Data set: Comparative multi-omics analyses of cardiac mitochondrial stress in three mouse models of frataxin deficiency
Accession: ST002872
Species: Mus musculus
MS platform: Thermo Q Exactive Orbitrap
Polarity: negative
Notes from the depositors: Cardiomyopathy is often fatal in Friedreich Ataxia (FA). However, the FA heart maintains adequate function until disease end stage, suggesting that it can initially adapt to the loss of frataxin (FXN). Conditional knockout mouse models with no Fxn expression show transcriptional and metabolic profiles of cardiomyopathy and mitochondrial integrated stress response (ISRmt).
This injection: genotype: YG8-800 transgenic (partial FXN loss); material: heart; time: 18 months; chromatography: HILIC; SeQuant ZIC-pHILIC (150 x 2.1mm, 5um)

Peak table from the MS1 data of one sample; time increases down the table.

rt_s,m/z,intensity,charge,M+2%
987,274.881,5.8e4,-,-
987,352.105,4.1e4,-,-
989,328.925,1.7e5,1,14
989,488.906,3.1e4,-,-
989,470.895,2.5e4,-,-
991,273.883,1.3e5,-,-
994,292.958,8.3e4,-,-
994,216.854,5.7e4,-,-
996,350.861,6.3e4,1,-
996,150.001,3.0e4,-,-
996,294.831,2.8e4,-,-
996,144.038,2.2e4,-,-
997,150.056,3.6e4,-,-
1000,196.910,5.5e4,-,-
1000,194.897,3.0e4,-,-
1001,270.889,4.1e4,-,-
1002,121.031,7.5e4,-,-
1002,194.915,3.4e4,-,-
1002,194.913,2.5e4,-,-
1005,150.001,3.0e4,-,-
1006,196.903,1.8e5,-,-
1006,196.984,3.8e4,-,-
1006,119.030,3.1e4,-,-
1006,394.906,2.9e4,-,-
1008,192.911,2.2e5,-,-
1008,150.019,5.1e4,-,-
1008,119.031,4.2e4,-,-
1008,141.011,3.1e4,-,-
1008,334.969,2.8e4,-,-
1009,136.892,1.3e5,-,-
1009,108.045,4.7e4,-,-
1009,177.032,4.0e4,-,-
1009,197.903,2.5e4,-,-
1010,149.024,3.6e4,-,-
1010,118.933,2.1e4,-,-
1012,179.044,6.8e4,-,-
1012,135.895,4.2e4,-,-
1012,177.048,3.9e4,-,-
1012,161.036,3.8e4,-,-
1012,176.035,3.1e4,-,-
